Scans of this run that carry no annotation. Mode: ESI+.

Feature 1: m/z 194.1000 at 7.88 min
MZ: [92.045, 106.062, 120.078, 121.029, 121.101, 121.935, 127.067, 128.058, 139.067, 150.050, 150.121, 151.055, 152.065, 153.068, 156.061, 159.802, 165.069, 166.073, 167.064, 168.079, 177.048, 177.067, 178.067, 179.073, 180.973, 181.086, 192.073, 192.150, 194.097]
intensity: [20, 21, 23, 24, 4, 27, 26, 26, 10, 24, 10, 24, 44, 28, 20, 9, 23, 27, 24, 19, 15, 26, 24, 24, 5, 18, 27, 29, 100]

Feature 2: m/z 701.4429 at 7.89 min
MZ: [74.055, 124.112, 137.109, 158.968, 167.118, 187.064, 229.144, 244.122, 250.180, 251.049, 302.200, 304.027, 329.226, 329.251, 330.245, 342.024, 480.257, 484.992, 526.826, 543.395, 556.849, 566.329, 574.776, 588.294, 589.311, 589.359, 591.294, 601.642, 631.384, 641.431, 645.371, 646.362, 646.378, 698.979, 699.429, 699.473]
intensity: [22, 22, 37, 20, 24, 26, 21, 20, 26, 21, 26, 21, 24, 20, 24, 22, 24, 24, 21, 24, 35, 20, 20, 20, 100, 25, 24, 27, 22, 21, 41, 38, 26, 26, 20, 43]

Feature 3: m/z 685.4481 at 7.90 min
MZ: [163.077, 175.036, 193.051, 194.103, 198.089, 211.146, 216.100, 216.917, 221.037, 224.137, 239.055, 239.166, 304.360, 309.052, 339.232, 357.188, 359.203, 371.183, 384.144, 415.270, 423.233, 494.325, 504.117, 511.359, 567.343, 582.312, 583.323, 604.609, 609.356, 627.226, 642.092, 649.331, 649.400, 653.805, 659.650, 683.433]
intensity: [10, 9, 10, 11, 11, 10, 10, 10, 10, 10, 10, 9, 11, 9, 10, 12, 10, 12, 10, 12, 10, 10, 11, 10, 12, 15, 13, 12, 10, 11, 11, 100, 16, 10, 10, 23]

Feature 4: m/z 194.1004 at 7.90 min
MZ: [49.992, 92.049, 103.052, 116.056, 118.067, 119.075, 128.047, 137.051, 138.905, 141.074, 151.053, 152.015, 152.059, 152.101, 154.894, 159.167, 163.838, 165.045, 165.069, 166.073, 167.072, 167.092, 174.050, 178.062, 179.064, 191.077, 192.087, 194.098]
intensity: [28, 33, 23, 21, 22, 27, 18, 15, 25, 21, 23, 12, 100, 33, 6, 21, 9, 22, 11, 18, 20, 10, 18, 51, 19, 15, 41, 88]

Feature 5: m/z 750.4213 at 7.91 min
MZ: [107.074, 122.025, 122.097, 123.095, 124.092, 229.088, 309.053, 309.090, 347.145, 350.096, 365.120, 403.094, 404.226, 448.330, 459.157, 460.161, 505.202, 515.214, 516.225, 517.233, 571.281, 572.292, 627.353, 628.343, 648.427, 649.318, 653.317, 693.349, 695.352, 709.383, 710.387, 711.380, 712.373, 713.389, 715.118, 748.503]
intensity: [11, 6, 100, 26, 9, 8, 8, 6, 7, 6, 11, 12, 6, 6, 16, 7, 9, 34, 10, 12, 33, 13, 26, 12, 6, 8, 10, 17, 6, 64, 34, 25, 12, 9, 6, 8]

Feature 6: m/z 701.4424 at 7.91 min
MZ: [55.969, 94.068, 158.958, 225.884, 233.038, 249.111, 275.116, 281.050, 285.287, 295.177, 296.989, 301.205, 349.232, 350.092, 373.115, 419.234, 459.153, 469.721, 471.280, 505.337, 512.301, 515.227, 516.431, 571.242, 571.291, 573.265, 589.296, 589.310, 590.304, 591.313, 603.422, 627.338, 645.376, 649.319, 672.347, 699.464]
intensity: [36, 30, 29, 30, 45, 32, 29, 32, 32, 32, 32, 30, 30, 42, 37, 29, 39, 35, 42, 30, 31, 45, 28, 30, 32, 28, 32, 48, 35, 34, 35, 42, 100, 34, 32, 30]

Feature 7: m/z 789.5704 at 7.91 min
MZ: [116.110, 124.086, 161.108, 162.127, 163.083, 163.117, 164.121, 164.141, 205.091, 219.167, 226.948, 249.130, 279.092, 347.230, 409.257, 431.218, 455.295, 505.290, 511.353, 518.359, 561.367, 568.415, 569.426, 592.228, 618.418, 649.329, 649.542, 650.328, 651.336, 652.345, 684.545, 730.525, 757.516, 786.512, 786.589, 787.563]
intensity: [18, 22, 23, 21, 17, 19, 22, 24, 18, 25, 19, 18, 23, 20, 20, 19, 24, 23, 34, 18, 21, 37, 24, 18, 22, 100, 19, 37, 39, 26, 19, 31, 24, 40, 32, 20]

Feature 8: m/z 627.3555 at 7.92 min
MZ: [125.061, 147.117, 153.054, 191.144, 214.063, 229.085, 230.087, 233.019, 247.096, 285.147, 291.077, 309.050, 327.065, 335.065, 347.138, 348.140, 350.092, 365.114, 366.119, 371.068, 383.124, 391.131, 403.093, 403.204, 404.096, 404.208, 421.176, 459.155, 459.264, 460.156, 515.218, 516.220, 517.227, 571.281, 572.285, 573.292]
intensity: [19, 5, 9, 3, 5, 10, 3, 6, 6, 4, 6, 15, 7, 9, 13, 4, 14, 15, 8, 4, 4, 4, 21, 18, 7, 5, 7, 37, 7, 9, 100, 32, 6, 48, 19, 6]

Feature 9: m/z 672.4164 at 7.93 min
MZ: [125.059, 137.069, 147.117, 153.055, 169.047, 213.925, 229.087, 241.072, 247.999, 263.892, 274.901, 309.052, 335.057, 338.342, 365.106, 365.129, 365.190, 383.125, 389.144, 403.088, 403.205, 404.108, 421.177, 440.001, 459.159, 515.215, 516.214, 567.344, 568.347, 571.283, 572.283, 573.283, 627.340, 628.347, 633.353, 669.408]
intensity: [33, 14, 20, 13, 13, 13, 40, 13, 15, 14, 15, 19, 14, 14, 20, 15, 15, 27, 14, 16, 27, 19, 19, 13, 44, 60, 30, 18, 17, 100, 31, 20, 46, 29, 14, 28]

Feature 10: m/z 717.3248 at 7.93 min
MZ: [90.039, 94.072, 95.088, 125.058, 157.116, 159.053, 180.160, 193.164, 234.181, 242.855, 267.109, 299.173, 403.076, 403.102, 421.179, 454.298, 459.156, 497.275, 498.305, 515.213, 515.277, 527.355, 566.039, 571.283, 616.395, 627.336, 636.153, 643.226, 649.322, 650.326, 651.134, 651.309, 681.136, 697.481, 713.727, 715.824]
intensity: [15, 14, 14, 15, 15, 16, 17, 15, 13, 17, 14, 14, 18, 16, 15, 16, 21, 37, 17, 22, 15, 14, 14, 38, 14, 22, 14, 15, 94, 100, 14, 23, 14, 14, 14, 17]

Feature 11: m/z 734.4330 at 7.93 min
MZ: [73.901, 106.087, 108.081, 109.072, 109.087, 117.087, 147.122, 185.112, 205.107, 284.735, 293.193, 297.152, 300.196, 309.044, 333.083, 342.016, 383.652, 386.248, 391.244, 403.199, 440.775, 459.156, 460.180, 496.020, 515.230, 516.216, 531.692, 568.451, 571.289, 572.292, 627.343, 649.319, 650.308, 655.494, 656.248, 731.436]
intensity: [14, 16, 100, 30, 38, 21, 22, 18, 16, 14, 17, 17, 14, 24, 14, 18, 18, 17, 14, 17, 18, 26, 25, 16, 15, 17, 22, 14, 30, 15, 38, 38, 34, 15, 17, 21]

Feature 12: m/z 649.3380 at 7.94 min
MZ: [122.095, 172.065, 184.899, 185.109, 235.101, 239.027, 262.133, 280.222, 315.172, 328.164, 347.162, 354.019, 359.322, 366.197, 380.737, 396.397, 429.141, 430.142, 461.166, 479.192, 497.447, 507.445, 522.971, 524.182, 537.310, 545.358, 547.661, 577.211, 595.733, 601.435, 603.397, 606.688, 631.072, 635.294, 636.604, 647.442]
intensity: [38, 31, 34, 38, 35, 32, 33, 37, 32, 32, 31, 47, 31, 31, 33, 31, 100, 37, 43, 31, 31, 44, 35, 34, 32, 31, 35, 32, 34, 31, 35, 33, 35, 33, 35, 98]

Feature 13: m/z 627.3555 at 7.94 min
MZ: [125.058, 153.053, 155.062, 169.052, 175.016, 197.064, 214.060, 280.692, 291.069, 294.031, 309.051, 327.060, 335.071, 341.349, 347.138, 348.136, 350.081, 365.110, 366.113, 384.132, 389.148, 391.131, 403.089, 403.203, 406.138, 418.226, 459.153, 459.256, 515.215, 516.221, 517.236, 571.276, 572.293, 624.388, 625.629, 627.359]
intensity: [44, 23, 13, 14, 13, 15, 13, 13, 26, 16, 25, 13, 14, 16, 19, 14, 15, 54, 17, 16, 13, 16, 44, 39, 14, 15, 55, 17, 100, 34, 14, 66, 60, 14, 13, 13]

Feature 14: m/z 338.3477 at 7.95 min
MZ: [100.099, 109.100, 111.078, 114.092, 121.105, 125.095, 128.109, 135.121, 137.134, 139.108, 149.103, 165.119, 167.145, 168.078, 175.125, 185.130, 186.180, 191.849, 200.862, 219.211, 221.886, 223.047, 225.967, 238.175, 239.153, 240.059, 240.096, 256.259, 257.262, 268.099, 295.073, 300.186, 307.125, 322.249, 323.129, 336.261]
intensity: [16, 18, 17, 27, 19, 20, 20, 15, 13, 18, 19, 16, 17, 15, 17, 13, 12, 19, 13, 11, 17, 19, 10, 13, 13, 13, 18, 100, 20, 18, 13, 14, 14, 19, 13, 11]

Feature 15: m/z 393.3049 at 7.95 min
MZ: [93.042, 105.070, 107.966, 121.029, 123.126, 124.087, 131.084, 140.160, 149.023, 150.023, 153.165, 167.032, 169.047, 184.900, 232.214, 248.234, 268.021, 281.168, 282.181, 294.205, 301.280, 310.213, 320.191, 326.235, 346.154, 349.160, 367.193, 391.216]
intensity: [31, 11, 16, 17, 20, 20, 20, 12, 100, 52, 3, 17, 17, 15, 13, 11, 18, 22, 7, 22, 32, 14, 12, 8, 16, 7, 25, 26]

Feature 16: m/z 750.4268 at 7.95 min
MZ: [101.057, 107.075, 107.968, 117.089, 122.097, 126.061, 153.054, 173.132, 203.770, 230.087, 252.182, 259.007, 301.207, 442.204, 445.290, 447.157, 460.154, 487.194, 525.341, 571.278, 631.434, 633.023, 634.411, 653.314, 655.293, 678.064, 693.356, 694.351, 695.343, 696.348, 709.379, 710.384, 710.473, 711.373, 712.391, 712.445]
intensity: [8, 7, 7, 7, 14, 9, 7, 8, 7, 7, 7, 8, 8, 7, 7, 7, 7, 13, 8, 9, 8, 8, 7, 11, 8, 8, 20, 8, 17, 16, 100, 49, 7, 39, 18, 12]

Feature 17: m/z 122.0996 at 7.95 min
MZ: [92.054, 94.064, 106.065, 107.071, 120.080]
intensity: [29, 33, 82, 100, 26]

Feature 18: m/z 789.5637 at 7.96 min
MZ: [69.067, 83.045, 109.107, 121.070, 124.085, 132.105, 135.010, 164.138, 191.070, 205.087, 215.754, 226.973, 247.100, 252.090, 259.077, 279.089, 283.175, 300.193, 305.173, 309.190, 318.236, 358.298, 393.147, 401.223, 457.289, 493.314, 568.430, 607.870, 677.427, 729.549, 756.979, 785.575, 786.534, 786.614, 786.997, 787.546]
intensity: [42, 38, 35, 32, 34, 33, 32, 39, 38, 58, 34, 45, 32, 31, 32, 41, 33, 36, 53, 36, 35, 40, 34, 39, 38, 33, 46, 34, 100, 47, 38, 55, 42, 40, 40, 38]

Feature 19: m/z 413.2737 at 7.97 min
MZ: [91.999, 93.071, 110.122, 123.905, 171.007, 173.090, 185.112, 189.019, 190.021, 194.827, 197.140, 198.116, 208.108, 212.130, 213.157, 215.179, 219.982, 249.110, 251.175, 252.878, 254.152, 259.107, 300.203, 301.140, 302.075, 302.149, 305.329, 305.377, 315.112, 368.289, 371.228, 392.284, 398.278, 410.368, 411.336, 413.268]
intensity: [14, 21, 17, 19, 17, 24, 20, 47, 14, 17, 17, 20, 15, 18, 23, 15, 19, 14, 18, 14, 14, 17, 15, 82, 18, 40, 16, 17, 21, 23, 14, 21, 18, 30, 19, 100]

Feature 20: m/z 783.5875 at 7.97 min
MZ: [122.095, 241.885, 281.165, 301.139, 302.136, 393.297, 394.301, 395.306, 413.264, 414.268, 415.271]
intensity: [4, 2, 2, 13, 3, 100, 24, 5, 52, 18, 5]

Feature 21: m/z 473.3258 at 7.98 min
MZ: [112.051, 135.003, 160.195, 173.034, 173.132, 185.925, 210.097, 211.105, 213.143, 214.050, 220.165, 229.101, 243.205, 244.987, 249.069, 250.069, 250.094, 271.011, 288.208, 301.142, 305.129, 306.139, 313.817, 339.308, 348.261, 361.191, 361.291, 362.059, 362.194, 393.301, 417.174, 417.258, 436.914, 471.323, 471.364, 473.327]
intensity: [12, 13, 15, 12, 10, 15, 10, 12, 16, 14, 11, 10, 10, 12, 100, 20, 12, 12, 17, 11, 83, 14, 14, 12, 14, 73, 11, 11, 29, 16, 13, 14, 12, 26, 21, 16]

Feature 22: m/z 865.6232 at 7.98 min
MZ: [123.116, 149.028, 175.133, 184.890, 224.152, 231.088, 253.870, 270.238, 297.283, 298.103, 316.212, 350.143, 359.689, 380.236, 393.298, 393.392, 394.300, 401.235, 413.262, 421.322, 431.233, 466.508, 474.217, 477.908, 495.300, 496.299, 497.317, 541.818, 626.900, 635.892, 698.954, 729.531, 735.462, 774.710, 810.554, 862.924]
intensity: [13, 14, 13, 12, 11, 12, 12, 12, 11, 12, 14, 12, 11, 10, 70, 11, 34, 10, 11, 13, 15, 14, 11, 11, 100, 47, 20, 12, 12, 10, 12, 12, 12, 15, 14, 11]

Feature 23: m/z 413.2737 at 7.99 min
MZ: [64.984, 67.025, 100.854, 107.971, 117.940, 118.080, 121.066, 131.995, 135.133, 143.994, 165.140, 171.005, 172.102, 174.011, 189.018, 197.120, 200.217, 216.167, 224.116, 225.157, 238.145, 242.121, 246.185, 257.112, 264.152, 274.772, 285.212, 296.789, 297.194, 301.144, 302.130, 302.159, 393.243, 395.167, 411.228, 413.279]
intensity: [22, 19, 27, 44, 24, 22, 25, 20, 26, 19, 24, 36, 15, 19, 70, 24, 17, 21, 17, 20, 26, 33, 22, 18, 20, 15, 19, 22, 18, 100, 36, 23, 25, 17, 16, 63]

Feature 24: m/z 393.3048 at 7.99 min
MZ: [48.010, 50.941, 52.990, 77.093, 80.941, 83.909, 92.906, 121.029, 123.036, 133.100, 138.980, 142.087, 146.040, 149.024, 150.023, 158.988, 167.036, 185.136, 225.262, 234.172, 266.203, 276.186, 281.173, 304.242, 312.333, 334.312, 349.142, 364.161, 391.201, 391.303]
intensity: [4, 5, 8, 4, 6, 6, 5, 9, 5, 5, 4, 5, 5, 100, 18, 4, 5, 5, 4, 4, 5, 4, 5, 6, 5, 5, 4, 6, 5, 9]

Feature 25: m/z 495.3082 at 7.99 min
MZ: [122.113, 131.073, 157.087, 158.156, 172.123, 207.016, 226.117, 237.139, 237.743, 239.120, 260.790, 262.079, 274.809, 283.186, 284.802, 285.804, 291.200, 294.794, 307.803, 318.791, 338.126, 369.123, 369.800, 374.989, 408.762, 421.225, 437.277, 438.293, 440.809, 447.402, 493.324, 493.467]
intensity: [64, 66, 62, 100, 67, 62, 66, 90, 66, 60, 81, 76, 90, 62, 95, 66, 78, 62, 60, 66, 59, 69, 62, 76, 78, 69, 74, 57, 64, 64, 64, 69]

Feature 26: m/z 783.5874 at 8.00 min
MZ: [107.071, 117.090, 120.987, 122.097, 123.087, 157.104, 189.084, 252.885, 267.181, 278.264, 279.074, 279.092, 281.175, 282.152, 301.124, 301.144, 305.121, 335.073, 343.144, 344.738, 390.304, 392.675, 393.295, 394.297, 413.260, 414.270, 433.270, 496.295, 515.422, 539.348, 554.381, 626.418, 771.993, 779.498, 780.449, 781.567]
intensity: [11, 10, 11, 26, 11, 13, 12, 11, 12, 11, 11, 11, 11, 12, 11, 12, 11, 11, 11, 11, 12, 11, 100, 24, 87, 13, 10, 11, 12, 13, 11, 14, 11, 12, 11, 11]

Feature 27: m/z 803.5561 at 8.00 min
MZ: [62.888, 107.969, 108.085, 114.056, 136.109, 151.970, 180.184, 222.774, 223.155, 228.145, 263.214, 275.109, 275.314, 287.192, 301.143, 384.658, 392.268, 394.289, 413.263, 413.350, 414.269, 431.275, 438.285, 461.202, 463.684, 481.308, 489.310, 527.273, 583.349, 651.074, 687.437, 757.512, 790.495, 795.029, 801.488, 801.584]
intensity: [7, 7, 7, 8, 7, 7, 9, 9, 7, 8, 7, 7, 8, 8, 14, 7, 8, 7, 100, 8, 32, 7, 7, 8, 7, 9, 7, 9, 7, 7, 7, 8, 7, 10, 11, 7]

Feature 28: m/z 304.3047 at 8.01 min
MZ: [91.054, 95.903, 111.999, 113.063, 128.065, 140.908, 142.170, 145.075, 157.084, 161.144, 173.106, 181.206, 195.083, 198.091, 200.136, 204.084, 204.137, 209.112, 212.238, 212.264, 213.240, 217.882, 219.991, 225.103, 235.123, 244.200, 248.138, 250.117, 261.126, 262.134, 263.124, 271.129, 288.164, 288.259, 302.183, 304.305]
intensity: [100, 40, 31, 36, 51, 44, 40, 32, 47, 34, 36, 33, 36, 23, 36, 39, 36, 48, 55, 33, 33, 25, 28, 23, 36, 38, 30, 25, 24, 35, 31, 35, 30, 31, 21, 58]

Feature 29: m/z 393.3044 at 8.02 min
MZ: [105.066, 109.986, 120.080, 121.099, 122.100, 129.991, 134.094, 140.101, 148.960, 149.025, 149.963, 150.022, 165.058, 167.033, 175.018, 181.051, 186.118, 204.140, 207.016, 207.134, 213.088, 237.047, 243.147, 253.170, 278.191, 296.237, 297.204, 301.042, 306.161, 310.133, 319.295, 348.157, 353.204, 360.229, 391.193, 391.315]
intensity: [17, 16, 17, 18, 15, 21, 39, 20, 11, 100, 3, 16, 18, 11, 13, 17, 12, 18, 16, 16, 17, 11, 18, 12, 24, 14, 11, 15, 18, 11, 10, 15, 16, 16, 11, 10]

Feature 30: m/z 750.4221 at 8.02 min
MZ: [141.076, 142.937, 226.950, 248.150, 251.097, 255.156, 304.117, 331.157, 349.202, 383.223, 387.239, 398.196, 401.216, 428.432, 434.070, 483.402, 503.316, 560.371, 585.278, 605.754, 612.390, 655.363, 693.357, 694.350, 695.361, 696.365, 697.356, 701.187, 709.385, 710.381, 711.382, 712.385, 726.493, 729.065, 746.515, 748.534]
intensity: [8, 10, 9, 9, 9, 9, 11, 9, 8, 10, 9, 9, 9, 11, 8, 10, 8, 8, 9, 11, 9, 11, 15, 18, 10, 8, 9, 11, 100, 59, 49, 24, 8, 9, 9, 11]

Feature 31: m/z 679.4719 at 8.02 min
MZ: [134.098, 137.090, 158.963, 170.191, 198.004, 233.129, 237.985, 302.820, 304.981, 328.079, 345.215, 383.135, 399.149, 430.936, 439.202, 459.310, 461.351, 466.298, 495.273, 513.413, 551.335, 560.598, 567.338, 604.427, 607.403, 607.455, 643.393, 648.568, 661.485, 662.633, 662.679, 663.463, 676.939, 677.413, 677.467, 677.703]
intensity: [29, 28, 24, 27, 29, 25, 32, 31, 27, 29, 28, 30, 25, 24, 27, 30, 32, 31, 58, 24, 25, 26, 28, 24, 27, 26, 24, 37, 24, 26, 24, 26, 31, 34, 100, 36]

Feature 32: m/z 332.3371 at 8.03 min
MZ: [70.038, 91.054, 92.064, 107.081, 109.082, 112.073, 148.070, 148.111, 173.012, 174.131, 184.109, 191.158, 191.861, 200.113, 202.112, 215.118, 218.085, 236.135, 239.261, 240.270, 241.266, 244.200, 258.169, 258.198, 259.142, 269.872, 291.162, 300.224, 301.163, 314.251, 315.256, 316.251, 330.205, 330.279, 330.332, 332.339]
intensity: [19, 26, 23, 25, 28, 13, 19, 28, 32, 25, 18, 18, 18, 26, 23, 23, 18, 16, 23, 37, 26, 20, 15, 27, 19, 17, 19, 25, 19, 55, 21, 18, 27, 100, 17, 20]

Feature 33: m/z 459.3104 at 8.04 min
MZ: [84.970, 95.049, 108.002, 109.094, 116.007, 119.088, 126.019, 131.085, 133.104, 147.116, 159.022, 176.152, 190.823, 193.892, 203.225, 207.211, 208.014, 215.080, 217.033, 235.051, 236.055, 237.065, 253.061, 258.006, 277.120, 285.946, 291.115, 292.120, 293.127, 346.881, 347.177, 348.183, 365.179, 398.482, 404.239, 457.282]
intensity: [4, 5, 3, 3, 3, 3, 3, 4, 3, 6, 9, 3, 3, 4, 3, 3, 3, 4, 3, 100, 12, 3, 3, 3, 3, 3, 55, 22, 5, 3, 30, 14, 4, 3, 5, 3]

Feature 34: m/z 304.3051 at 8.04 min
MZ: [91.035, 91.052, 133.930, 135.082, 140.172, 160.077, 162.904, 163.110, 188.119, 192.843, 198.128, 203.148, 212.179, 212.238, 212.885, 213.240, 216.167, 238.130, 254.159, 259.133, 260.107, 262.140, 287.135, 302.259, 304.302]
intensity: [23, 60, 14, 14, 14, 19, 16, 13, 22, 18, 24, 17, 20, 100, 6, 44, 18, 18, 14, 15, 14, 24, 10, 21, 16]

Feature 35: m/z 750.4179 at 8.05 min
MZ: [158.970, 206.046, 209.135, 234.142, 244.853, 253.090, 255.926, 265.966, 289.246, 293.142, 295.228, 301.137, 328.223, 345.256, 366.805, 371.229, 403.191, 409.889, 413.248, 416.288, 466.809, 481.279, 482.293, 489.181, 501.710, 532.175, 605.450, 619.369, 693.352, 694.274, 694.357, 696.327, 709.374, 710.375, 711.380, 712.380]
intensity: [18, 10, 10, 12, 13, 13, 10, 13, 11, 10, 14, 13, 13, 12, 10, 14, 10, 11, 10, 12, 11, 10, 16, 10, 11, 10, 13, 12, 33, 13, 23, 11, 100, 53, 37, 30]

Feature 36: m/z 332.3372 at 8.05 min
MZ: [60.070, 106.029, 106.941, 148.075, 162.156, 167.991, 185.085, 185.112, 185.131, 193.109, 202.126, 226.111, 231.052, 231.073, 231.148, 240.267, 241.263, 245.183, 246.182, 259.008, 259.190, 275.172, 285.212, 286.181, 292.175, 314.241, 315.194, 315.250, 315.286, 317.264, 330.276, 330.697]
intensity: [21, 37, 28, 34, 34, 34, 34, 21, 30, 27, 22, 41, 17, 10, 37, 40, 30, 38, 20, 10, 25, 28, 26, 20, 31, 45, 16, 34, 23, 19, 100, 7]

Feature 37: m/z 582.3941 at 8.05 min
MZ: [60.015, 87.013, 107.091, 109.103, 121.972, 122.097, 123.093, 123.926, 124.087, 145.826, 198.133, 214.155, 281.170, 293.118, 347.173, 365.168, 403.247, 413.135, 430.763, 436.682, 451.440, 481.286, 482.285, 513.129, 579.388, 580.344, 580.711, 582.401]
intensity: [5, 6, 5, 5, 6, 100, 28, 5, 64, 6, 5, 5, 5, 5, 8, 6, 5, 5, 6, 5, 5, 8, 7, 6, 11, 5, 6, 12]

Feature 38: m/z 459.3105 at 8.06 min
MZ: [95.051, 141.010, 147.117, 159.021, 235.052, 236.054, 237.059, 291.114, 292.118, 347.176, 348.180, 403.230]
intensity: [4, 5, 7, 3, 100, 14, 3, 69, 17, 37, 11, 2]

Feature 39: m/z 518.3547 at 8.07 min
MZ: [159.021, 171.074, 177.048, 180.898, 232.099, 234.196, 235.052, 236.057, 260.194, 282.790, 291.111, 292.112, 293.131, 300.279, 302.331, 313.190, 337.189, 347.178, 348.181, 357.160, 398.092, 403.234, 404.248, 405.240, 409.349, 411.781, 446.257, 471.689, 471.754, 474.303, 480.212, 481.283, 481.365, 482.285, 485.237, 499.290]
intensity: [2, 3, 2, 2, 3, 2, 25, 5, 2, 2, 17, 4, 3, 2, 2, 2, 2, 23, 11, 3, 2, 4, 4, 3, 2, 3, 5, 3, 3, 3, 3, 100, 3, 7, 2, 3]

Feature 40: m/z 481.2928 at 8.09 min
MZ: [46.965, 95.082, 107.089, 110.099, 121.094, 131.002, 131.089, 132.987, 135.117, 148.114, 154.055, 171.106, 173.124, 177.162, 185.890, 194.100, 204.080, 209.068, 237.059, 261.325, 268.150, 275.106, 280.146, 284.030, 291.114, 316.230, 325.283, 327.091, 362.271, 378.422, 380.163, 388.269, 437.401, 441.327, 458.303, 478.778]
intensity: [86, 74, 100, 79, 65, 68, 68, 81, 65, 86, 67, 84, 77, 82, 74, 68, 67, 65, 75, 68, 79, 90, 82, 65, 72, 79, 72, 79, 65, 70, 68, 82, 65, 67, 100, 74]

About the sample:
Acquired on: maXis
Preparation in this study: Stock compounds (10 mM DMSO) pooled per row into methanol, diluted to 10 µM; Kinetex C18 column, 7 min water-acetonitrile gradient with 0.1% formic acid; Bruker maXis qTOF, positive ESI, data-dependent MS/MS.
Dose: 10 µM
Extract: methanol
Run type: standard
Dataset: NIH Pharmacologically Active Library
